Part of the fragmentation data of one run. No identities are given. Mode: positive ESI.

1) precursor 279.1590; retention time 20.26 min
(57.0707) 0.15 | (69.0707) 0.03 | (72.9378) 0.03 | (81.0009) 0.02 | (81.0705) 0.03 | (90.9483) 0.06 | (95.0861) 0.03 | (105.0339) 0.06 | (109.1017) 0.02 | (113.0600) 0.03 | (116.9476) 0.02 | (118.9429) 0.43 | (136.9533) 0.41 | (149.0234) 1.00 | (150.0267) 0.10 | (160.9895) 0.42 | (171.1381) 0.04 | (177.0050) 0.04 | (179.0002) 0.94 | (180.0025) 0.06 | (197.0110) 0.03 | (230.8683) 0.03

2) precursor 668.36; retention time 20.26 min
(105.0340) 0.36 | (105.0702) 0.04 | (106.0373) 0.03 | (113.0601) 1.00 | (114.0632) 0.07 | (121.0651) 0.03 | (133.0861) 0.20 | (149.0597) 0.03 | (151.0755) 0.03 | (151.1117) 0.03 | (167.0703) 0.05 | (169.1011) 0.06 | (173.0598) 0.16 | (175.0755) 0.10 | (177.1123) 0.04 | (179.1066) 0.05 | (195.0808) 0.03 | (197.1174) 0.05 | (211.1482) 0.03 | (217.0860) 0.03 | (239.1282) 0.04 | (241.1437) 0.04

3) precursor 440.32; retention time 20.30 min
(105.0340) 0.06 | (113.0601) 0.17 | (117.0913) 0.04 | (127.1118) 0.03 | (133.0860) 0.58 | (134.0894) 0.04 | (141.1641) 0.03 | (149.0233) 0.23 | (171.1379) 0.07 | (173.0597) 0.03 | (177.1121) 0.14 | (185.1899) 0.03 | (227.2004) 1.00 | (228.2039) 0.21 | (275.1062) 0.07 | (283.1751) 0.03 | (316.2837) 0.04 | (329.1905) 0.04 | (360.3105) 0.05 | (404.3373) 0.03 | (430.3508) 0.03 | (438.1925) 0.04

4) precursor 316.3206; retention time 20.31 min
(57.0707) 0.10 | (67.0549) 0.02 | (69.0706) 0.03 | (70.0659) 0.05 | (71.0863) 0.08 | (81.0705) 0.03 | (83.0862) 0.03 | (85.1018) 0.06 | (88.0763) 0.17 | (89.0603) 0.02 | (95.0860) 0.04 | (97.1017) 0.02 | (105.0338) 0.02 | (106.0867) 0.37 | (109.1015) 0.03 | (121.1014) 0.02 | (123.1170) 0.02 | (173.0598) 0.02 | (211.1482) 0.02 | (298.3102) 0.05 | (299.0616) 0.02 | (316.3207) 1.00

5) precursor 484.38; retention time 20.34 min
(105.0340) 0.03 | (105.0703) 0.02 | (113.0601) 0.07 | (117.0912) 0.01 | (133.0860) 0.14 | (169.9658) 0.02 | (171.1381) 0.02 | (173.0592) 0.02 | (177.1120) 0.03 | (187.9763) 0.02 | (189.9558) 0.02 | (227.2005) 1.00 | (228.2039) 0.21 | (229.2058) 0.02 | (233.9984) 0.01 | (247.0049) 0.02 | (316.2838) 0.02 | (360.3116) 0.03 | (386.3264) 0.01 | (404.3372) 0.02 | (430.3528) 0.02 | (474.3775) 0.01

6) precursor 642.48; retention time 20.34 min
(133.0861) 0.56 | (167.0704) 0.19 | (169.1011) 0.18 | (173.0598) 0.65 | (175.0756) 0.32 | (177.1124) 0.14 | (179.1066) 0.14 | (197.1174) 0.15 | (227.2005) 0.89 | (228.2039) 0.15 | (239.1277) 0.16 | (285.1115) 0.14 | (360.3108) 0.15 | (404.3367) 0.20 | (430.3525) 0.21 | (448.3632) 0.36 | (492.3895) 0.24 | (536.4157) 0.20 | (580.4421) 0.22 | (624.4683) 0.75 | (625.4716) 0.30 | (642.4788) 1.00

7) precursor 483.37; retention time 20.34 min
(105.0339) 0.02 | (113.0601) 0.05 | (133.0860) 0.12 | (171.1380) 0.02 | (173.0596) 0.01 | (177.1123) 0.03 | (199.1691) 0.02 | (227.2005) 1.00 | (228.2039) 0.18 | (229.2060) 0.02 | (316.2850) 0.02 | (360.3109) 0.02 | (404.3376) 0.02 | (430.3522) 0.01 | (474.3786) 0.01

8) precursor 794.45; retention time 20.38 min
(167.0703) 0.25 | (169.1011) 0.22 | (173.0598) 0.73 | (175.0756) 0.32 | (177.1125) 0.23 | (179.1065) 0.18 | (181.0860) 0.78 | (195.0804) 0.16 | (197.1173) 0.16 | (239.1275) 0.23 | (241.1231) 0.21 | (267.1235) 0.32 | (387.1790) 0.18 | (409.1620) 1.00 | (410.1655) 0.21 | (517.3039) 0.24 | (534.3288) 0.17 | (535.3155) 0.30 | (608.3301) 0.29 | (732.4185) 0.29 | (762.4277) 0.96 | (763.4315) 0.51

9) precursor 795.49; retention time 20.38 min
(167.0703) 0.18 | (169.1012) 0.14 | (173.0598) 0.48 | (175.0756) 0.23 | (177.1125) 0.18 | (179.1064) 0.13 | (181.0860) 0.46 | (185.0961) 0.12 | (195.0802) 0.11 | (197.1172) 0.13 | (219.1005) 0.11 | (239.1275) 0.16 | (267.1221) 0.19 | (409.1618) 1.00 | (410.1651) 0.25 | (517.3022) 0.16 | (534.3320) 0.14 | (535.3136) 0.21 | (608.3289) 0.18 | (732.4177) 0.18 | (762.4282) 0.67 | (763.4312) 0.34

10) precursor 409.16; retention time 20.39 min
(89.0603) 0.05 | (105.0340) 0.02 | (105.0704) 0.03 | (106.0736) 0.02 | (121.0649) 0.02 | (122.0683) 0.01 | (133.0863) 0.02 | (149.0234) 1.00 | (150.0267) 0.11 | (151.0282) 0.01 | (167.0339) 0.09 | (171.1379) 0.09 | (199.1694) 0.10 | (227.2008) 0.02 | (272.2586) 0.01 | (289.1039) 0.01 | (316.2844) 0.02 | (360.3107) 0.02 | (404.3366) 0.01 | (409.1620) 0.94

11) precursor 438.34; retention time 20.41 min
(105.0339) 0.04 | (109.1017) 0.02 | (113.0601) 0.12 | (117.0914) 0.02 | (125.0000) 0.03 | (125.0962) 0.02 | (127.1119) 0.04 | (133.0860) 0.32 | (149.0234) 0.13 | (171.1381) 0.02 | (173.0594) 0.02 | (177.1122) 0.06 | (185.1903) 0.02 | (199.1693) 0.04 | (227.2005) 1.00 | (228.2040) 0.16 | (229.2058) 0.02 | (275.1061) 0.03 | (283.1757) 0.02 | (316.2845) 0.03 | (360.3116) 0.03 | (404.3365) 0.02

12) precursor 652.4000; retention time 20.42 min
(149.0598) 0.17 | (151.0755) 0.16 | (151.1117) 0.19 | (167.0704) 0.29 | (169.0262) 0.51 | (169.1011) 0.30 | (173.0599) 1.00 | (175.0756) 0.60 | (177.1123) 0.29 | (179.1066) 0.23 | (185.0963) 0.18 | (195.0806) 0.20 | (197.0963) 0.26 | (197.1172) 0.23 | (213.0910) 0.17 | (215.1069) 0.21 | (219.1013) 0.17 | (239.1276) 0.35 | (241.1434) 0.25 | (243.1013) 0.18 | (285.1120) 0.22 | (409.1617) 0.17

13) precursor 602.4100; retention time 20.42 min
(133.0862) 0.29 | (149.0600) 0.04 | (151.1118) 0.05 | (167.0709) 0.09 | (169.1013) 0.07 | (171.1381) 1.00 | (172.1414) 0.11 | (173.0597) 0.24 | (175.0756) 0.13 | (177.1125) 0.07 | (179.1067) 0.06 | (185.0964) 0.04 | (195.0809) 0.06 | (197.0966) 0.05 | (197.1176) 0.06 | (215.1071) 0.04 | (217.0861) 0.04 | (239.1284) 0.07 | (241.1441) 0.05 | (243.1013) 0.05 | (280.1310) 0.05 | (285.1118) 0.05

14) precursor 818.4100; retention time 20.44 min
(173.0597) 0.56 | (175.0755) 0.31 | (386.3265) 0.23 | (430.3527) 0.33 | (470.2962) 0.18 | (474.3788) 0.34 | (492.3891) 0.33 | (514.3224) 0.19 | (518.4051) 0.28 | (536.4159) 0.58 | (537.4195) 0.19 | (580.4422) 0.84 | (581.4453) 0.30 | (624.4679) 1.00 | (625.4716) 0.35 | (668.4943) 0.84 | (669.4975) 0.36 | (712.5203) 0.58 | (713.5229) 0.25 | (756.5459) 0.31 | (800.5729) 0.71 | (801.5759) 0.36

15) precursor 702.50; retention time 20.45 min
(149.0598) 0.07 | (151.0756) 0.06 | (151.1118) 0.06 | (167.0704) 0.14 | (169.1011) 0.11 | (173.0599) 0.38 | (175.0757) 0.15 | (177.1124) 0.10 | (179.1067) 0.07 | (185.0963) 0.06 | (195.0807) 0.07 | (197.0964) 0.06 | (197.1173) 0.07 | (217.0859) 0.06 | (219.1012) 0.06 | (227.2006) 1.00 | (228.2039) 0.15 | (239.1277) 0.10 | (241.1436) 0.07 | (285.1115) 0.09 | (316.3208) 0.19 | (702.4999) 0.19

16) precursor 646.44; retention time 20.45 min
(149.0235) 0.14 | (149.0599) 0.08 | (151.0756) 0.06 | (151.1118) 0.07 | (167.0704) 0.14 | (169.1012) 0.13 | (171.1381) 1.00 | (172.1414) 0.11 | (173.0599) 0.42 | (175.0756) 0.32 | (177.1124) 0.12 | (179.1068) 0.10 | (185.0964) 0.07 | (195.0807) 0.09 | (197.0964) 0.08 | (197.1173) 0.09 | (217.0862) 0.07 | (219.1015) 0.09 | (239.1278) 0.13 | (241.1437) 0.08 | (243.1012) 0.06 | (285.1116) 0.09

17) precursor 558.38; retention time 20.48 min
(117.0913) 0.02 | (133.0860) 0.15 | (149.0232) 0.02 | (149.0597) 0.02 | (151.1118) 0.03 | (167.0707) 0.03 | (169.1014) 0.03 | (171.1379) 1.00 | (172.0947) 0.03 | (172.1412) 0.12 | (173.0596) 0.09 | (175.0755) 0.05 | (177.1124) 0.04 | (179.1066) 0.03 | (195.0806) 0.02 | (197.0963) 0.02 | (197.1171) 0.03 | (217.0857) 0.02 | (239.1273) 0.02 | (241.1435) 0.02 | (409.1617) 0.12 | (410.1648) 0.03

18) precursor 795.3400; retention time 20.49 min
(167.0702) 0.06 | (169.1014) 0.06 | (173.0598) 0.22 | (175.0757) 0.11 | (177.1125) 0.07 | (179.1068) 0.06 | (181.0860) 0.21 | (195.0806) 0.05 | (219.1010) 0.06 | (239.1278) 0.08 | (241.1251) 0.11 | (267.1231) 0.11 | (367.2120) 0.05 | (409.1620) 1.00 | (410.1653) 0.26 | (517.3030) 0.08 | (534.3307) 0.06 | (535.3159) 0.10 | (608.3300) 0.09 | (732.4180) 0.09 | (762.4280) 0.30 | (763.4320) 0.14

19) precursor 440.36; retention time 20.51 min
(105.0340) 0.05 | (109.1017) 0.03 | (113.0601) 0.15 | (117.0914) 0.03 | (127.1119) 0.04 | (133.0861) 0.47 | (134.0895) 0.03 | (141.1638) 0.02 | (149.0234) 0.20 | (171.1382) 0.03 | (177.1121) 0.09 | (197.0598) 0.02 | (227.2005) 1.00 | (228.2040) 0.21 | (229.2149) 0.02 | (275.1061) 0.06 | (283.1742) 0.02 | (316.2834) 0.04 | (360.3099) 0.04 | (404.3347) 0.03 | (430.3535) 0.02 | (438.1951) 0.03

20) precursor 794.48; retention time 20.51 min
(167.0704) 0.06 | (173.0599) 0.15 | (175.0756) 0.07 | (177.1125) 0.04 | (179.1064) 0.04 | (181.0861) 0.20 | (239.1277) 0.05 | (241.1264) 0.10 | (267.1232) 0.11 | (387.1805) 0.04 | (409.1621) 1.00 | (410.1656) 0.18 | (485.2741) 0.05 | (517.3017) 0.07 | (534.3270) 0.05 | (535.3149) 0.09 | (536.3196) 0.03 | (608.3312) 0.09 | (648.8728) 0.03 | (732.4163) 0.07 | (762.4283) 0.29 | (763.4318) 0.13

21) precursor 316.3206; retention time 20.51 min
(57.0708) 0.11 | (69.0707) 0.03 | (70.0659) 0.05 | (71.0863) 0.09 | (81.0705) 0.03 | (83.0862) 0.02 | (85.1018) 0.06 | (88.0763) 0.16 | (89.0603) 0.02 | (91.0548) 0.02 | (93.0703) 0.02 | (95.0862) 0.03 | (97.1016) 0.02 | (106.0867) 0.36 | (109.1015) 0.02 | (121.0650) 0.02 | (123.1172) 0.02 | (211.1486) 0.02 | (225.0429) 0.03 | (298.3095) 0.05 | (299.0620) 0.02 | (316.3208) 1.00

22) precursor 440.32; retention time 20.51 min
(105.0339) 0.04 | (113.0601) 0.10 | (117.0913) 0.03 | (127.1119) 0.02 | (133.0860) 0.44 | (134.0895) 0.03 | (149.0234) 0.15 | (171.1378) 0.04 | (173.0600) 0.02 | (177.1123) 0.09 | (197.0598) 0.02 | (227.2005) 1.00 | (228.2039) 0.21 | (229.2099) 0.02 | (272.2574) 0.02 | (275.1068) 0.07 | (276.1108) 0.02 | (283.1749) 0.02 | (316.2842) 0.05 | (360.3108) 0.04 | (404.3376) 0.03 | (430.3521) 0.02

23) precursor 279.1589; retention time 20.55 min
(57.0707) 0.13 | (72.9378) 0.03 | (90.9482) 0.06 | (95.0860) 0.02 | (105.0339) 0.03 | (113.0600) 0.03 | (116.9475) 0.03 | (116.9636) 0.03 | (118.9428) 0.49 | (131.9872) 0.02 | (136.9532) 0.43 | (148.9912) 0.02 | (149.0233) 0.83 | (150.0266) 0.08 | (158.9942) 0.03 | (160.9895) 0.48 | (161.9922) 0.03 | (177.0050) 0.04 | (179.0001) 1.00 | (180.0023) 0.06 | (197.0106) 0.03 | (230.8682) 0.03

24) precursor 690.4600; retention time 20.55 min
(149.0237) 0.09 | (149.0601) 0.07 | (151.0757) 0.06 | (167.0705) 0.13 | (169.1014) 0.11 | (171.1382) 1.00 | (172.1415) 0.11 | (173.0600) 0.38 | (175.0758) 0.17 | (177.1124) 0.10 | (179.1069) 0.08 | (185.0964) 0.06 | (195.0809) 0.08 | (197.0965) 0.07 | (197.1175) 0.08 | (217.0862) 0.07 | (219.1015) 0.06 | (239.1281) 0.11 | (241.1439) 0.08 | (285.1115) 0.09 | (304.2847) 0.12 | (409.1622) 0.08

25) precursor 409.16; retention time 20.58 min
(89.0603) 0.04 | (105.0704) 0.01 | (106.0738) 0.01 | (121.0651) 0.01 | (133.0860) 0.02 | (149.0233) 1.00 | (150.0267) 0.10 | (151.0278) 0.01 | (167.0339) 0.10 | (171.1379) 0.07 | (199.1693) 0.09 | (227.2002) 0.01 | (272.2584) 0.01 | (316.2841) 0.02 | (360.3103) 0.02 | (404.3358) 0.01 | (409.1618) 0.35

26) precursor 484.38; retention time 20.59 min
(105.0337) 0.02 | (105.0702) 0.01 | (113.0600) 0.06 | (133.0860) 0.13 | (169.9662) 0.02 | (171.1378) 0.01 | (177.1121) 0.03 | (227.2005) 1.00 | (228.2039) 0.21 | (229.2063) 0.03 | (247.0049) 0.01 | (272.2587) 0.01 | (304.2473) 0.01 | (316.2844) 0.03 | (318.2646) 0.01 | (332.2799) 0.01 | (360.3111) 0.04 | (386.3253) 0.01 | (404.3369) 0.03 | (430.3528) 0.02 | (448.3643) 0.01 | (474.3795) 0.02

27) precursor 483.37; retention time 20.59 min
(105.0340) 0.02 | (113.0601) 0.04 | (133.0860) 0.10 | (171.1383) 0.01 | (177.1121) 0.02 | (199.1691) 0.01 | (227.2004) 1.00 | (228.2038) 0.18 | (229.2057) 0.02 | (304.2484) 0.01 | (316.2838) 0.03 | (360.3111) 0.03 | (404.3370) 0.03 | (430.3527) 0.01 | (448.3627) 0.01 | (474.3788) 0.02

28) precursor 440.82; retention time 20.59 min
(95.0860) 0.04 | (105.0338) 0.09 | (113.0600) 0.25 | (117.0911) 0.04 | (133.0860) 0.62 | (134.0895) 0.05 | (149.0233) 0.22 | (149.0961) 0.04 | (173.0594) 0.04 | (177.1122) 0.12 | (185.1898) 0.03 | (227.2004) 1.00 | (228.2038) 0.31 | (239.1439) 0.05 | (269.1534) 0.20 | (297.1482) 0.04 | (315.1588) 0.09 | (316.2842) 0.06 | (360.3098) 0.07 | (397.2352) 0.07 | (404.3371) 0.04 | (430.3523) 0.05

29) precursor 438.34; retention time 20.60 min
(103.0756) 0.01 | (105.0339) 0.03 | (109.1015) 0.02 | (113.0601) 0.10 | (125.0000) 0.02 | (125.0963) 0.02 | (127.1119) 0.04 | (133.0860) 0.22 | (149.0233) 0.11 | (173.0597) 0.02 | (177.1123) 0.05 | (199.1690) 0.05 | (227.2005) 1.00 | (228.2038) 0.17 | (275.1067) 0.04 | (316.2840) 0.03 | (357.2616) 0.02 | (360.3113) 0.04 | (386.3264) 0.02 | (404.3358) 0.02 | (426.2670) 0.02 | (430.3521) 0.02

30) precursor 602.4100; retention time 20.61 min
(133.0860) 0.20 | (149.0597) 0.03 | (151.0755) 0.02 | (151.1117) 0.03 | (167.0706) 0.05 | (169.1010) 0.04 | (171.1380) 1.00 | (172.1413) 0.12 | (173.0595) 0.14 | (175.0754) 0.09 | (177.1122) 0.05 | (179.1065) 0.03 | (182.1539) 0.04 | (195.0806) 0.03 | (197.0962) 0.03 | (197.1173) 0.03 | (215.1073) 0.03 | (217.0860) 0.02 | (239.1277) 0.03 | (241.1433) 0.03 | (280.1307) 0.04 | (285.1113) 0.03

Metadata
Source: Theonella swinhoei
Acquired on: Q Exactive
Preparation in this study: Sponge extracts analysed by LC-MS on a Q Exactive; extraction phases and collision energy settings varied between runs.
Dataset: Theonella swinhoei (white chemotype)
